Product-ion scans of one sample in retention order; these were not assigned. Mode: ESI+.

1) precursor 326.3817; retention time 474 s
{"mz": [184.2070, 186.2237, 187.2272, 326.3820], "intensity": [2, 21, 3, 100]}

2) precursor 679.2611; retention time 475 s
{"mz": [337.1091, 338.1121, 365.1405, 366.1444, 677.4041, 677.4912], "intensity": [43, 9, 100, 20, 4, 59]}

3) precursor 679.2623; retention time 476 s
{"mz": [337.1081, 338.1114, 365.1407, 366.1432, 367.1492, 677.4905], "intensity": [46, 9, 100, 22, 3, 70]}

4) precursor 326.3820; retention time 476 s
{"mz": [95.0873, 109.1034, 184.2069, 186.2236, 187.2278, 326.3820], "intensity": [3, 2, 3, 19, 3, 100]}

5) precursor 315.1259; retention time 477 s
{"mz": [105.0357, 149.0614, 150.0653], "intensity": [40, 100, 11]}

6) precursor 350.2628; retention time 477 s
{"mz": [71.0889, 95.0879, 105.0331, 109.1079, 112.0294, 131.0034, 149.0139, 149.0612, 167.0233, 223.0513, 231.1491, 295.1978, 313.2103, 331.2191, 332.2232], "intensity": [8, 6, 8, 6, 13, 27, 50, 5, 28, 31, 7, 19, 38, 100, 19]}

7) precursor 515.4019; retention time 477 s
{"mz": [81.0717, 105.0357, 112.0293, 121.0339, 131.0044, 149.0140, 167.0241, 212.1406, 223.0480, 224.0569, 231.1462, 240.1504, 285.0277, 313.2085, 313.2755, 314.2096, 331.2192, 332.2240, 349.2338, 350.2612, 350.7639, 351.2658, 387.2475, 388.2513, 405.2563, 406.2598, 513.3404, 515.3979], "intensity": [4, 6, 9, 6, 5, 13, 7, 6, 19, 4, 44, 11, 5, 16, 5, 4, 41, 7, 5, 95, 46, 8, 23, 5, 12, 5, 5, 100]}

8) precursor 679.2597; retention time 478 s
{"mz": [231.1474, 337.1084, 338.1116, 349.2769, 350.2624, 350.7627, 351.2667, 353.2705, 365.1396, 366.1435, 677.4886], "intensity": [7, 49, 10, 3, 50, 17, 5, 32, 100, 21, 25]}

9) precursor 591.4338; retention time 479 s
{"mz": [411.3675, 412.3708, 413.3737, 429.3791, 589.4361], "intensity": [100, 34, 5, 3, 37]}

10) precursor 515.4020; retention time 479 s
{"mz": [112.0297, 131.0023, 149.0133, 167.0237, 223.0512, 231.1474, 240.1504, 313.2084, 313.2713, 331.2194, 350.2614, 350.7659, 387.2420, 388.2526, 405.2588, 406.2577, 411.3637, 513.2903, 513.3763, 515.3982], "intensity": [8, 6, 8, 4, 13, 19, 6, 5, 4, 19, 34, 12, 8, 3, 6, 4, 3, 3, 4, 100]}

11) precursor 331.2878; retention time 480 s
{"mz": [95.0868, 105.0356, 109.1045, 149.0613, 150.0649], "intensity": [11, 34, 4, 100, 7]}

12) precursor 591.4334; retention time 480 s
{"mz": [411.3671, 412.3701, 413.3740, 429.3775, 589.4352], "intensity": [100, 30, 5, 4, 13]}

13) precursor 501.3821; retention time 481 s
{"mz": [87.0446, 105.0338, 305.1614, 315.1852, 331.2179, 334.0983, 369.2372, 387.2518, 411.3677, 412.3735, 499.3737, 501.3821], "intensity": [1, 1, 1, 1, 1, 1, 1, 1, 2, 1, 1, 100]}

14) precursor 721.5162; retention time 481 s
{"mz": [89.0612, 133.0883, 149.0594, 184.0737, 282.2829, 365.1422, 407.0620, 408.0614, 409.0552, 409.2875, 411.3657, 479.2650, 718.4686, 719.4389, 721.5164], "intensity": [1, 3, 1, 1, 1, 1, 2, 1, 1, 1, 2, 1, 1, 2, 100]}

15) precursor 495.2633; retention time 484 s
{"mz": [89.0615, 133.0889, 207.0681, 283.1733, 383.1351, 439.1979, 440.2002, 493.2539, 493.3346, 495.2619], "intensity": [4, 5, 3, 2, 10, 30, 8, 4, 79, 100]}

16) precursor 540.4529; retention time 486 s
{"mz": [85.1024, 89.0622, 113.1342, 115.0779, 133.0883, 149.0612, 177.1137, 221.1375, 283.1791, 285.2777, 327.2054, 329.3109, 523.4247, 524.4285, 537.3473, 538.3517], "intensity": [12, 84, 7, 15, 100, 9, 40, 7, 12, 11, 22, 9, 21, 12, 8, 6]}

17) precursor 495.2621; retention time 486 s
{"mz": [89.0623, 101.0616, 133.0879, 177.1149, 251.0357, 283.1776, 339.2215, 363.1736, 365.1942, 383.1333, 385.1520, 386.1550, 393.1944, 411.3332, 429.3421, 430.3421, 439.1949, 440.2024, 441.2138, 442.2182, 479.3997, 492.3360, 493.3365, 495.2619], "intensity": [17, 5, 27, 8, 5, 13, 5, 5, 21, 8, 20, 5, 7, 5, 10, 7, 37, 7, 64, 8, 8, 5, 82, 100]}

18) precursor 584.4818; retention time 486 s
{"mz": [85.1049, 89.0299, 89.0617, 99.1158, 113.1366, 117.0917, 133.0872, 177.1145, 197.2294, 221.1403, 285.2854, 317.1733, 337.1047, 371.2330, 395.2087, 483.3775, 484.3815, 558.0182, 567.4523, 568.4707, 581.3184, 581.3788, 584.4786], "intensity": [17, 10, 64, 11, 12, 10, 100, 52, 32, 15, 14, 14, 10, 15, 22, 18, 10, 34, 33, 11, 17, 17, 20]}

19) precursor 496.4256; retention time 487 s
{"mz": [85.1056, 89.0618, 95.0875, 133.0872, 177.1137, 283.1790, 285.2850, 329.0871, 339.2233, 365.1982, 366.2028, 385.1504, 393.1882, 394.1989, 429.3346, 439.1920, 441.2162, 442.2166, 479.3879, 493.3333, 494.3439, 494.5721], "intensity": [7, 46, 7, 29, 14, 12, 10, 15, 14, 51, 14, 38, 9, 8, 10, 12, 61, 13, 14, 21, 14, 100]}

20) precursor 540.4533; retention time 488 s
{"mz": [71.0887, 85.1048, 89.0614, 133.0864, 134.0903, 151.0961, 177.1138, 197.2277, 221.1423, 267.0170, 327.2058, 497.2874, 537.3537, 538.3033, 538.3814], "intensity": [17, 11, 100, 75, 16, 14, 38, 14, 13, 11, 19, 14, 15, 15, 11]}

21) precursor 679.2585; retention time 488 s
{"mz": [184.0755, 337.1088, 338.1119, 365.1402, 366.1430, 367.1469, 514.4159, 677.4814], "intensity": [3, 47, 9, 100, 24, 3, 4, 6]}

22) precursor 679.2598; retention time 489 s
{"mz": [184.0741, 337.1083, 338.1112, 365.1400, 366.1438, 367.1474, 677.4797], "intensity": [5, 46, 9, 100, 24, 3, 5]}

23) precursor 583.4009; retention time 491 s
{"mz": [117.0909, 125.1021, 133.0860, 317.1731, 337.1075, 389.2512, 483.3713, 503.3344, 558.0248, 563.3837, 580.3875, 580.8943, 581.4034, 583.4017], "intensity": [2, 1, 2, 1, 2, 3, 2, 1, 5, 2, 2, 2, 2, 100]}

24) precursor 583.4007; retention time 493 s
{"mz": [117.0952, 162.9802, 175.1384, 180.9920, 181.9936, 219.0045, 227.1275, 235.0040, 236.0082, 244.9883, 245.9866, 262.9959, 264.0016, 319.0600, 320.0590, 337.1035, 447.3022, 483.3722, 505.3360, 545.3784, 558.0214, 580.3953, 580.8911, 581.4097, 583.4010], "intensity": [4, 2, 2, 4, 2, 2, 2, 4, 2, 5, 2, 8, 3, 2, 2, 4, 2, 3, 2, 2, 4, 3, 2, 5, 100]}

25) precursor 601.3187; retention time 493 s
{"mz": [159.0189, 177.0301, 179.0694, 215.0466, 259.0365, 260.0416, 315.1001, 316.1023, 369.1129, 397.1041, 415.1183, 427.1893, 443.1854, 445.2007, 471.1810, 472.1868, 489.1913, 499.2490, 500.2563, 501.2653, 502.2639, 527.2451, 528.2486, 545.2560, 546.2575, 601.3182], "intensity": [1, 3, 13, 1, 14, 1, 39, 4, 2, 1, 1, 2, 3, 2, 10, 2, 2, 11, 2, 4, 1, 14, 4, 16, 4, 100]}

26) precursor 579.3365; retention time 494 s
{"mz": [152.9957, 162.9810, 180.9912, 199.0022, 216.9907, 219.0069, 235.0021, 237.0548, 244.9872, 262.9973, 264.0004, 281.0084, 291.0666, 293.1179, 319.0614, 375.1241, 393.1354, 449.1982], "intensity": [7, 7, 47, 8, 9, 9, 34, 8, 18, 100, 10, 4, 5, 4, 14, 5, 5, 7]}

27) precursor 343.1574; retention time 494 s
{"mz": [105.0355, 106.0387, 163.0763, 164.0791, 324.3681], "intensity": [100, 9, 82, 13, 4]}

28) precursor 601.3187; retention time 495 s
{"mz": [177.0302, 179.0698, 197.0795, 215.0462, 241.0262, 259.0364, 260.0407, 315.1003, 316.1039, 369.1120, 415.1181, 427.1910, 443.1858, 445.2016, 471.1812, 472.1851, 489.1903, 499.2489, 500.2537, 501.2643, 527.2449, 528.2468, 545.2547, 546.2584, 601.3185], "intensity": [3, 14, 1, 1, 1, 16, 2, 42, 5, 1, 2, 2, 4, 2, 10, 2, 1, 11, 3, 5, 17, 4, 17, 4, 100]}

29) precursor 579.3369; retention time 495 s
{"mz": [152.9959, 162.9807, 180.9911, 191.0120, 199.0018, 216.9918, 219.0072, 235.0022, 236.0060, 237.0547, 244.9864, 262.9975, 264.0010, 281.0075, 291.0645, 293.1171, 319.0612, 337.0706, 375.1228, 393.1351, 449.1978], "intensity": [6, 8, 50, 3, 9, 8, 9, 35, 3, 10, 21, 100, 10, 4, 5, 4, 14, 3, 4, 5, 8]}

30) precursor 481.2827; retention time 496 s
{"mz": [163.0763, 383.3360, 425.2221, 481.2822], "intensity": [4, 3, 5, 100]}

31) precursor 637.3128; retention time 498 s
{"mz": [147.1183, 239.0491, 337.0266, 338.0291, 393.0902, 394.0936, 469.1230, 525.1854, 526.1892, 581.2493, 582.2524, 583.2545, 637.3132], "intensity": [7, 4, 29, 4, 37, 6, 6, 35, 8, 100, 33, 6, 38]}

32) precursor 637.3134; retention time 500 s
{"mz": [147.1178, 239.0498, 325.2003, 337.0266, 338.0288, 393.0899, 394.0958, 469.1204, 525.1848, 526.1902, 581.2494, 582.2532, 583.2580, 637.3133], "intensity": [7, 5, 4, 32, 4, 36, 6, 8, 36, 11, 100, 34, 5, 36]}

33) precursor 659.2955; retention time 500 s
{"mz": [657.4657, 659.2971], "intensity": [19, 100]}

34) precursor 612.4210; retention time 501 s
{"mz": [117.0926, 177.1055, 179.0704, 180.9904, 198.9992, 267.1575, 269.1390, 284.2728, 297.0028, 315.1015, 317.1727, 447.2979, 505.3299, 515.2375, 543.2483, 561.2510, 609.4105, 609.9169, 610.3795, 610.4366, 612.4232], "intensity": [2, 2, 3, 6, 2, 2, 6, 2, 2, 3, 2, 2, 3, 3, 2, 3, 8, 2, 2, 2, 100]}

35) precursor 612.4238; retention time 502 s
{"mz": [99.0099, 115.0788, 117.0937, 152.9958, 162.9821, 175.1362, 177.0279, 179.0690, 180.9891, 265.1237, 269.1391, 283.2673, 284.2699, 315.1021, 317.1738, 331.2064, 389.1790, 389.2540, 417.2456, 543.2369, 561.2539, 609.3341, 609.3745, 609.4297, 609.8870, 610.3456, 610.4236, 612.4216], "intensity": [2, 1, 1, 1, 1, 2, 1, 1, 4, 1, 2, 3, 1, 3, 1, 1, 2, 2, 2, 2, 1, 2, 2, 2, 1, 2, 2, 100]}

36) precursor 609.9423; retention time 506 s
{"mz": [117.0934, 145.1052, 175.1340, 180.9920, 215.1332, 233.1816, 267.1617, 283.2693, 331.2135, 337.1115, 389.2549, 447.2898, 465.1967, 505.3381, 563.3763, 606.9053, 607.4052, 608.4172], "intensity": [54, 30, 71, 50, 55, 29, 29, 37, 35, 40, 35, 32, 38, 69, 42, 63, 100, 34]}

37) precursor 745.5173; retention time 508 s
{"mz": [184.0753, 185.0775, 309.2821, 310.2840, 311.2908, 337.1026, 743.4488, 743.5184, 745.5151], "intensity": [7, 1, 2, 2, 1, 1, 1, 1, 100]}

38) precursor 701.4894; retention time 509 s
{"mz": [177.1155, 309.2797, 310.2837, 311.2845, 337.1068, 339.0696, 365.1415, 407.0616, 699.4418, 701.4898], "intensity": [1, 1, 2, 1, 1, 1, 2, 1, 1, 100]}

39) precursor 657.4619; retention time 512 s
{"mz": [125.0982, 310.2835, 311.2898, 337.1091, 338.1132, 339.1163, 553.3680, 611.4103, 611.9225, 655.4755, 657.4623], "intensity": [1, 2, 1, 1, 2, 2, 1, 1, 1, 2, 100]}

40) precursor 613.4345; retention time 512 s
{"mz": [310.2870, 311.2850, 317.1736, 337.1056, 397.2231, 427.3553, 611.4128, 611.9158, 613.4349], "intensity": [1, 1, 1, 1, 1, 1, 24, 13, 100]}

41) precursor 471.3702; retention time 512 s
{"mz": [96.0901, 468.5473, 469.3647, 471.3712], "intensity": [5, 27, 10, 100]}

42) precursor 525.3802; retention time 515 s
{"mz": [211.0977, 310.2781, 313.2800, 337.1004, 522.6027, 523.3640, 523.6044, 525.3810], "intensity": [3, 2, 2, 2, 11, 16, 4, 100]}

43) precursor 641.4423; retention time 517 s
{"mz": [99.0815, 117.0924, 149.0615, 175.1346, 233.1722, 255.1550, 297.2836, 313.2010, 325.2043, 326.2019, 331.2119, 337.1085, 338.1024, 365.1469, 371.2450, 389.2538, 447.2966, 505.3385, 545.3635, 563.3714, 621.4283, 638.3856, 638.4704, 639.4332, 641.4418], "intensity": [1, 3, 1, 2, 1, 1, 1, 1, 4, 1, 2, 4, 1, 1, 1, 1, 2, 1, 1, 2, 1, 1, 1, 1, 100]}

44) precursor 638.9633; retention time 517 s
{"mz": [117.0921, 118.0961, 149.0620, 157.1056, 175.1342, 181.1243, 215.1441, 233.1753, 291.2183, 313.2031, 325.1989, 331.2071, 337.1065, 371.2398, 389.2581, 447.2951, 448.2915, 505.3447, 545.3752, 563.3832, 621.4224, 636.4545, 637.3067, 637.4130], "intensity": [100, 16, 14, 34, 88, 16, 20, 35, 16, 44, 95, 16, 63, 18, 50, 39, 18, 56, 18, 24, 27, 21, 15, 28]}

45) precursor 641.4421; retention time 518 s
{"mz": [115.0767, 117.0927, 149.0612, 157.1248, 175.1344, 186.1278, 233.1735, 313.2025, 325.2019, 331.2129, 337.1089, 338.1115, 372.2502, 389.2528, 425.3425, 429.2859, 441.3318, 447.2966, 487.3325, 505.3347, 563.3836, 564.3900, 621.4299, 638.4224, 638.4955, 638.9309, 639.4470, 641.4418], "intensity": [1, 2, 1, 1, 2, 1, 1, 1, 3, 1, 3, 1, 1, 3, 1, 1, 1, 2, 1, 2, 1, 1, 1, 1, 1, 1, 1, 100]}

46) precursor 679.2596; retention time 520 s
{"mz": [337.1078, 338.1120, 365.1391, 366.1423, 677.4586], "intensity": [44, 12, 100, 24, 4]}

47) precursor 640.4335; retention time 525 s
{"mz": [115.0759, 133.0904, 313.1974, 325.2022, 326.2016, 337.1077, 445.2817, 447.2904, 637.4197, 637.5040, 640.4317], "intensity": [8, 4, 5, 16, 5, 11, 5, 3, 6, 3, 100]}

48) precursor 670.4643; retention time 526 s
{"mz": [117.0939, 157.1035, 175.1314, 184.0730, 227.1289, 233.1759, 325.1990, 337.1055, 365.1353, 371.2435, 563.3901, 621.4250, 667.4550, 667.5078, 668.3900, 668.4570, 668.5264, 670.4621], "intensity": [4, 2, 2, 2, 2, 2, 2, 2, 4, 2, 3, 2, 5, 7, 3, 2, 4, 100]}

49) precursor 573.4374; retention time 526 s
{"mz": [81.0753, 261.1141, 337.1073, 338.1099, 365.1405, 366.1462, 411.3590, 571.4185, 573.4389], "intensity": [2, 6, 15, 2, 7, 2, 2, 3, 100]}

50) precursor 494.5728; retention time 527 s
{"mz": [270.3140, 337.1090, 492.5540, 494.5701], "intensity": [3, 3, 6, 100]}

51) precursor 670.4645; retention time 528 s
{"mz": [99.0800, 117.0930, 157.1017, 175.1356, 186.1222, 233.1770, 313.2029, 325.1981, 331.2138, 337.1068, 365.1385, 389.2580, 429.2892, 447.2940, 505.3407, 563.3853, 621.4136, 667.4005, 667.5258, 667.9519, 668.4572, 670.4646], "intensity": [1, 3, 1, 3, 1, 2, 1, 1, 1, 1, 1, 2, 1, 2, 2, 1, 1, 1, 2, 1, 1, 100]}

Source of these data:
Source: Homo sapiens
Mass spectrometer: maXis
Study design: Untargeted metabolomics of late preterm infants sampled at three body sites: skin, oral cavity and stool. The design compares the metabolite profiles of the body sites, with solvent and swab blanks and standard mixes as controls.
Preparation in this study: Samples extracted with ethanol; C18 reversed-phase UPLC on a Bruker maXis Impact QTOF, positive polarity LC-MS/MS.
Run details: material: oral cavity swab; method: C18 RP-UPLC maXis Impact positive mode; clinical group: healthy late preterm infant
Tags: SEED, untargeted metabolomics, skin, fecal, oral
